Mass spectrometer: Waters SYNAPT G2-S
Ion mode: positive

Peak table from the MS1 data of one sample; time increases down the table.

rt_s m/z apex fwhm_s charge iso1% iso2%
803 859.889 2.2e3 19 - - -
803 779.260 9.8e2 15 - - -
805 779.730 3.0e3 22 - - -
805 714.577 2.0e3 13 3 78 -
808 714.661 2.5e3 32 - - -
808 716.495 1.2e3 17 - - -
808 327.200 7.4e2 67 - - -
808 904.604 6.5e2 19 - - -
810 859.392 1.4e3 30 - - -
810 846.091 1.4e3 26 - - -
810 1071.245 1.2e3 21 - - -
810 716.743 7.8e2 21 - - -
812 769.355 9.7e2 35 - - -
814 779.453 2.3e3 39 - - -
814 723.748 1.8e3 32 - - -
814 952.452 1.7e3 24 - - -
814 952.220 9.5e2 8 - - -
816 952.437 1.6e3 67 3 111 -
816 859.705 1.2e3 17 - - -
816 859.588 1.1e3 49 - - -
816 783.174 7.8e2 19 - - -
818 1071.749 1.5e3 32 - - -
818 227.218 1.4e3 65 - - -
818 230.243 1.2e3 147 - - -
818 218.181 1.2e3 79 - - -
818 939.874 1.1e3 19 - - -
818 1074.252 1.1e3 28 - - -
818 957.330 9.5e2 28 - - -
818 939.991 9.0e2 24 - - -
818 1071.878 8.4e2 30 - - -
818 957.659 5.5e2 26 - - -
822 859.993 1.1e3 24 - - -
822 760.245 1.0e3 70 - - -
822 715.079 1.0e3 23 - - -
822 783.354 9.3e2 13 - - -
824 716.573 1.4e3 24 - - -
824 845.993 1.1e3 17 - - -
824 835.178 1.1e3 26 - - -
824 84.073 9.8e2 67 - - -
824 781.992 9.3e2 23 - - -
824 953.225 8.8e2 15 - - -
826 952.331 2.4e3 26 3 97 -
826 861.598 9.3e2 15 - - -
828 781.812 2.2e3 23 - - -
828 953.115 1.3e3 17 - - -
828 1072.000 1.1e3 25 - - -
828 236.923 5.2e2 15 - - -
830 775.447 1.9e3 76 - - -
830 781.447 1.5e3 26 - - -
830 714.496 1.1e3 60 - - -
832 1074.373 1.9e3 28 - - -
832 779.995 1.1e3 60 - - -
832 723.950 8.8e2 13 - - -
832 1076.991 7.9e2 15 - - -
835 716.410 1.2e3 49 - - -
835 986.660 9.4e2 23 - - -
835 775.513 8.4e2 18 - - -
835 280.094 8.1e2 13 - - -
837 714.912 2.4e3 24 - - -
837 724.020 1.8e3 21 - - -
837 1071.872 1.4e3 34 - - -
837 957.552 1.2e3 19 - - -
837 659.916 6.4e2 24 - - -
839 781.719 1.5e3 35 - - -
839 861.995 1.2e3 19 - - -
841 779.814 3.1e3 10 - - -
841 834.939 1.5e3 18 - - -
841 781.899 1.1e3 24 - - -
841 904.520 7.8e2 22 - - -
843 846.292 2.2e3 24 - - -
843 955.330 1.9e3 24 - - -
843 857.897 1.5e3 54 - - -
843 846.091 1.1e3 24 - - -
845 859.491 1.8e3 63 - - -
845 659.837 1.1e3 20 - - -
848 952.778 2.7e3 79 - - -
848 781.537 1.7e3 43 - - -
848 769.078 1.2e3 39 - - -
848 716.491 9.8e2 18 - - -
850 714.992 2.1e3 15 - - -
852 857.496 3.9e3 30 - - -
852 723.883 2.4e3 39 - - -
852 955.216 1.7e3 56 - - -
852 957.208 8.7e2 17 - - -
854 955.111 1.7e3 67 - - -
854 659.609 9.9e2 9 - - -
856 952.551 3.4e3 60 - - -
856 861.694 1.5e3 20 - - -
859 846.197 1.8e3 35 - - -
859 1074.255 1.3e3 30 - - -
859 203.217 9.8e2 62 - - -
861 952.673 2.7e3 15 - - -
861 769.170 1.2e3 17 - - -
863 952.561 2.0e3 22 - - -
865 857.601 2.9e3 39 - - -
867 861.492 1.1e3 20 - - -
869 952.890 3.1e3 22 - - -
869 1071.251 1.7e3 11 - - -
872 775.373 1.2e3 18 - - -
874 835.098 1.3e3 27 - - -
874 1079.118 9.9e2 15 - - -
875 860.094 1.5e3 17 - - -
880 857.397 3.9e3 51 - - -
880 1071.500 2.3e3 72 - - -
881 1071.627 2.0e3 90 - - -
881 957.327 1.7e3 16 - - -
881 775.304 1.4e3 31 - - -
881 1074.624 1.2e3 14 - - -
881 1076.496 1.0e3 16 - - -
887 940.106 1.1e3 19 - - -
888 857.498 3.6e3 12 - - -
